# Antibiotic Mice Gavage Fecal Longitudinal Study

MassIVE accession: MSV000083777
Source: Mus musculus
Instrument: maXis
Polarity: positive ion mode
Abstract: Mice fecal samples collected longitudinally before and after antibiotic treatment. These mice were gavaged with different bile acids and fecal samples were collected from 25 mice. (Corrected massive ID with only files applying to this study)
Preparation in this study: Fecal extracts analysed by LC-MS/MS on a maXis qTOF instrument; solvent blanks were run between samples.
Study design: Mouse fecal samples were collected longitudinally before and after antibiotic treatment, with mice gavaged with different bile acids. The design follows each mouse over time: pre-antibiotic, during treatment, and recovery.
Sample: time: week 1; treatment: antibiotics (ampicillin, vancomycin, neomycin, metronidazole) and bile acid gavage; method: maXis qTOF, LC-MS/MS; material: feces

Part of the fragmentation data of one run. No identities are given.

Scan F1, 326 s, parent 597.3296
# mz | I(rel)
116.0714 | 8
210.0908 | 39
211.0946 | 14
227.1831 | 8
228.1049 | 7
229.1597 | 7
230.1106 | 7
238.0859 | 100
239.0887 | 20
256.1022 | 18
293.2103 | 6
323.1765 | 26
324.1812 | 9
351.1738 | 10

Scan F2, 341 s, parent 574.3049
# mz | I(rel)
123.0449 | 34
144.1011 | 7
202.1262 | 7
230.1092 | 7
255.2124 | 9
261.1224 | 7
305.2483 | 10
333.2391 | 62
334.2422 | 13
435.2763 | 15
437.2668 | 8
494.3451 | 100
495.3555 | 26
496.3588 | 10

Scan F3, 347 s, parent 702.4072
# mz | I(rel)
121.0990 | 4
147.1136 | 5
221.0794 | 4
227.1824 | 5
277.2126 | 5
287.1751 | 11
289.1627 | 4
315.1708 | 6
333.1798 | 100
334.1840 | 28
335.1861 | 4
430.2390 | 6
474.2489 | 6
474.2821 | 5

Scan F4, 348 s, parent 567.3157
# mz | I(rel)
116.0713 | 6
151.0768 | 14
184.0736 | 5
191.1044 | 8
198.0914 | 55
199.0886 | 11
208.0626 | 4
226.0851 | 100
227.0875 | 8
229.1544 | 10
241.1910 | 4
311.1810 | 8
339.1770 | 9
357.2349 | 4

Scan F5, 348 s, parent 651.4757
# mz | I(rel)
107.0835 | 7
155.0843 | 5
165.0867 | 10
186.0850 | 5
205.1238 | 9
215.1030 | 5
219.1909 | 5
245.1960 | 5
255.2079 | 8
285.1315 | 6
299.1376 | 8
337.2347 | 100
338.2361 | 17
413.3035 | 5

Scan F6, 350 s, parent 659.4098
# mz | I(rel)
105.0710 | 5
154.0180 | 5
159.0205 | 6
165.1243 | 5
173.1215 | 7
215.0993 | 10
227.1880 | 5
254.1543 | 6
312.2733 | 6
361.6649 | 6
407.1972 | 5
450.3232 | 5
463.3331 | 5
659.4078 | 100

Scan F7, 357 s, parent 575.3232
# mz | I(rel)
91.0551 | 6
136.0739 | 8
158.0973 | 16
161.1261 | 7
172.1148 | 10
205.1223 | 10
229.1390 | 7
271.1799 | 100
272.1806 | 16
299.1740 | 29
300.1707 | 6
319.1773 | 19
399.2528 | 18
400.2596 | 11

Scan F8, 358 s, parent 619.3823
# mz | I(rel)
125.9952 | 6
177.0485 | 6
248.9809 | 7
331.9496 | 9
393.9713 | 35
413.9820 | 10
415.9723 | 18
445.3290 | 10
455.9862 | 19
475.9940 | 26
477.9915 | 45
540.0043 | 100
541.0248 | 8
558.0062 | 25

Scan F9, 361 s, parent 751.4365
# mz | I(rel)
105.0666 | 5
139.1076 | 4
148.0016 | 4
164.9972 | 5
232.8961 | 5
306.2757 | 5
426.2553 | 5
437.0816 | 6
437.1483 | 10
437.1909 | 100
438.1925 | 19
450.3858 | 5
576.3518 | 11
747.4216 | 6

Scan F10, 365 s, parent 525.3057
# mz | I(rel)
110.1041 | 3
125.0714 | 4
165.1019 | 4
167.0568 | 4
184.0125 | 4
184.0757 | 100
185.0819 | 12
228.0069 | 4
256.2246 | 4
264.2274 | 4
269.1702 | 24
270.1752 | 6
297.1543 | 5
359.2125 | 4

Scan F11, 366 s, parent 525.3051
# mz | I(rel)
95.0872 | 5
156.0578 | 6
184.0744 | 100
185.0513 | 6
185.0784 | 12
215.1855 | 4
216.1358 | 4
235.0853 | 5
251.1144 | 4
265.1770 | 5
269.1639 | 27
297.1617 | 8
368.0945 | 4
477.2912 | 5

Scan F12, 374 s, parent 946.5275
# mz | I(rel)
229.1566 | 72
263.1360 | 93
264.1427 | 35
315.1712 | 87
412.2263 | 41
462.2366 | 100
463.2371 | 38
525.3112 | 50
569.3297 | 69
577.2994 | 95
578.3052 | 53
716.4081 | 66
717.4022 | 43
831.4666 | 60

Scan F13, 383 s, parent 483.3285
# mz | I(rel)
104.1075 | 25
125.0010 | 15
184.0737 | 100
185.0710 | 5
186.0793 | 3
204.0949 | 4
206.1003 | 3
258.1104 | 5
299.2620 | 3
300.2519 | 3
308.2943 | 40
309.2979 | 9
310.2980 | 3
464.2971 | 3

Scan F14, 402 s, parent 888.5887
# mz | I(rel)
86.0976 | 5
104.1059 | 24
244.1332 | 4
252.0980 | 4
427.2676 | 4
459.1981 | 4
459.2491 | 17
460.2556 | 4
496.3316 | 4
497.3513 | 4
505.2229 | 4
518.3195 | 100
519.3242 | 28
520.3384 | 5

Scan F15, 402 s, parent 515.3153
# mz | I(rel)
86.0981 | 5
104.1065 | 53
146.9810 | 9
313.2140 | 2
313.2735 | 9
459.2465 | 100
460.2456 | 6
478.3381 | 3

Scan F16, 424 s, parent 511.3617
# mz | I(rel)
86.0921 | 5
104.1086 | 24
105.1047 | 7
107.0866 | 5
135.1146 | 6
183.0950 | 4
184.0736 | 100
185.0786 | 13
259.1781 | 6

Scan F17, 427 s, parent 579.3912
# mz | I(rel)
95.0860 | 10
137.0602 | 100
161.0596 | 18
177.0918 | 85
191.1091 | 19
202.0659 | 8
203.0772 | 10
231.0690 | 9
233.0834 | 10
278.0751 | 9
301.1375 | 12
401.3404 | 13
403.3563 | 12
466.3486 | 21

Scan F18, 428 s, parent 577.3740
# mz | I(rel)
95.0866 | 9
137.0599 | 100
138.0589 | 9
161.0631 | 46
163.0705 | 11
177.0906 | 45
191.1071 | 26
202.0609 | 9
203.0681 | 35
233.0770 | 17
259.0560 | 12
277.0721 | 14
385.3482 | 12
466.3472 | 9

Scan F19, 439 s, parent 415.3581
# mz | I(rel)
95.0816 | 3
123.0792 | 9
131.0874 | 3
135.0782 | 2
145.1010 | 5
151.0759 | 100
152.0765 | 3
176.0820 | 3
177.0909 | 11
178.0996 | 3
191.1069 | 20
192.1082 | 6
199.1498 | 3
205.1225 | 4

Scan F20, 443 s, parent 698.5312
# mz | I(rel)
205.0842 | 3
229.1664 | 3
325.8377 | 3
346.0546 | 2
346.2291 | 5
346.2709 | 100
347.1541 | 3
347.2216 | 16
347.2753 | 22
348.2267 | 3
348.2733 | 6
349.2346 | 5
375.2026 | 4
375.2521 | 27

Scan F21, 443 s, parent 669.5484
# mz | I(rel)
104.0995 | 5
122.0548 | 4
149.0853 | 6
151.0660 | 7
184.0755 | 5
319.2243 | 21
320.2305 | 4
346.2704 | 100
347.2151 | 14
347.2759 | 17
349.2385 | 9
350.2197 | 5
622.0274 | 8
667.3844 | 5

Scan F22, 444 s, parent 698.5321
# mz | I(rel)
86.0941 | 5
109.0653 | 5
243.1838 | 5
346.2701 | 100
347.1853 | 6
347.2222 | 16
347.2640 | 11
353.2217 | 5
375.1933 | 9
375.2515 | 17
376.2433 | 5
377.2084 | 5
536.5094 | 5
546.3526 | 5

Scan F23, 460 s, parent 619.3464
# mz | I(rel)
165.0931 | 19
178.9050 | 13
201.1666 | 15
351.9600 | 19
393.9675 | 17
413.9759 | 20
415.9718 | 19
443.3098 | 37
457.9781 | 19
475.9936 | 34
477.9853 | 58
540.0027 | 100
541.0122 | 14
558.0234 | 41

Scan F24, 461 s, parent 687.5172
# mz | I(rel)
131.0731 | 4
177.1294 | 3
199.1252 | 3
201.1286 | 3
259.0948 | 3
331.2010 | 3
333.1769 | 6
333.2383 | 100
334.2445 | 28
335.2346 | 3
339.2035 | 3
377.2633 | 36
378.2659 | 9
394.2091 | 3

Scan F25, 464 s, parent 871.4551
# mz | I(rel)
162.9038 | 10
163.9067 | 5
223.0770 | 3
377.2655 | 100
378.2689 | 22
468.2768 | 3
490.2810 | 3
531.3058 | 3
823.5107 | 3

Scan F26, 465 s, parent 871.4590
# mz | I(rel)
117.0895 | 3
143.0880 | 4
162.9063 | 44
367.2261 | 4
377.1919 | 4
377.2643 | 100
378.2726 | 19
517.2888 | 4

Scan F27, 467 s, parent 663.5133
# mz | I(rel)
135.1045 | 7
155.1637 | 7
161.1319 | 8
163.1390 | 5
177.0921 | 7
309.2368 | 15
375.2442 | 7
377.2653 | 100
378.2654 | 22
379.2814 | 6
483.1485 | 6
499.4062 | 7
645.4084 | 6
661.4334 | 8

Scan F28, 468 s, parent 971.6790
# mz | I(rel)
60.0215 | 5
174.1191 | 6
193.1173 | 5
199.0212 | 100
377.2638 | 50
378.2729 | 21
441.3674 | 8
459.3288 | 5
459.3732 | 8
489.2197 | 5
617.2934 | 4
617.3978 | 27
618.3969 | 15
619.3452 | 5

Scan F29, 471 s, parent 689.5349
# mz | I(rel)
332.2276 | 3
335.2572 | 22
336.2605 | 3
377.2660 | 100
378.2680 | 17
379.2750 | 4

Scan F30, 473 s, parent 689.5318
# mz | I(rel)
121.0997 | 4
134.0820 | 4
246.0266 | 4
331.2222 | 13
332.2264 | 6
335.2593 | 21
336.2538 | 10
337.1451 | 5
375.2597 | 4
377.1616 | 5
377.2662 | 100
378.2682 | 13
379.2749 | 8
486.1194 | 4

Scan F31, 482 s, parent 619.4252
# mz | I(rel)
107.0855 | 20
289.9394 | 13
309.9499 | 12
331.9552 | 22
333.2463 | 13
393.9733 | 40
413.9731 | 21
415.9751 | 26
455.9928 | 28
475.9943 | 20
477.9861 | 39
478.9987 | 11
540.0065 | 100
558.0114 | 56

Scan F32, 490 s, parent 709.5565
# mz | I(rel)
335.2356 | 3
353.2662 | 100
354.2672 | 29
355.2719 | 5
377.2097 | 2
377.2644 | 9
378.2507 | 2
379.2210 | 2
379.2790 | 70
380.2886 | 17
381.2458 | 2

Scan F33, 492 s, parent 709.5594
# mz | I(rel)
350.2163 | 3
351.2538 | 5
353.2671 | 100
354.2678 | 19
379.2827 | 67
380.2870 | 15
381.2843 | 3

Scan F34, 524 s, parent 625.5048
# mz | I(rel)
133.0988 | 4
261.2232 | 4
279.2373 | 6
308.9383 | 4
332.9427 | 4
349.1177 | 6
413.9719 | 4
455.9838 | 4
477.9851 | 6
540.0121 | 27
558.0187 | 5
622.0309 | 100
622.9600 | 6
623.0297 | 43

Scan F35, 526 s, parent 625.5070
# mz | I(rel)
146.9088 | 4
147.1118 | 4
243.9435 | 4
351.9553 | 4
415.9705 | 6
457.9843 | 6
477.9907 | 9
478.9875 | 8
540.0077 | 15
541.0121 | 7
558.0183 | 6
622.0298 | 100
622.9453 | 4
623.0248 | 26

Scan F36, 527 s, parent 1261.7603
# mz | I(rel)
135.0798 | 2
186.0733 | 2
204.0853 | 15
205.0841 | 3
366.0831 | 6
366.1386 | 100
367.1439 | 17
434.2158 | 2
976.7250 | 2

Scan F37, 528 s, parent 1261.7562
# mz | I(rel)
186.0799 | 5
204.0842 | 16
366.0634 | 2
366.1396 | 100
367.1375 | 11
467.2328 | 2
528.1428 | 2
528.1727 | 2
572.5196 | 5

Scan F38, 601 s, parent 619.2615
# mz | I(rel)
126.0001 | 18
190.8932 | 19
311.9451 | 19
331.9424 | 29
351.9579 | 22
393.9620 | 48
413.9618 | 26
415.9636 | 20
476.0088 | 61
477.9948 | 79
478.9718 | 21
540.0065 | 100
541.0031 | 32
558.0143 | 44

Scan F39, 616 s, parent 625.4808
# mz | I(rel)
204.9742 | 6
277.2157 | 4
289.9360 | 6
395.9708 | 6
430.3557 | 5
455.9871 | 5
477.9948 | 10
495.0211 | 5
540.0076 | 16
541.0097 | 9
558.0277 | 7
622.0337 | 100
623.0308 | 27
625.4891 | 7

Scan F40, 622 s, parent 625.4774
# mz | I(rel)
212.9107 | 6
225.9164 | 7
283.2846 | 6
299.0131 | 6
310.3058 | 7
331.9542 | 8
393.9842 | 6
415.9791 | 7
477.9850 | 8
540.0043 | 15
542.0223 | 6
621.9079 | 9
622.0335 | 100
623.0348 | 54

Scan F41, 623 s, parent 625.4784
# mz | I(rel)
233.1828 | 5
239.0997 | 5
329.9530 | 5
358.9591 | 5
413.9648 | 5
437.1390 | 5
455.9855 | 5
457.0040 | 5
475.9956 | 7
540.0021 | 24
541.0078 | 7
558.0226 | 7
622.0328 | 100
623.0292 | 32

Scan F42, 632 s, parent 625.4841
# mz | I(rel)
201.9643 | 5
334.9473 | 5
334.9827 | 5
413.9935 | 7
415.9773 | 5
416.9455 | 6
457.9796 | 5
477.9916 | 4
478.9650 | 4
540.0054 | 21
558.0176 | 5
622.0267 | 100
622.9481 | 6
623.0309 | 23

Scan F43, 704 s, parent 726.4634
# mz | I(rel)
551.3297 | 2
685.3087 | 2
685.4349 | 100
686.4408 | 45
687.4475 | 13
688.4515 | 3
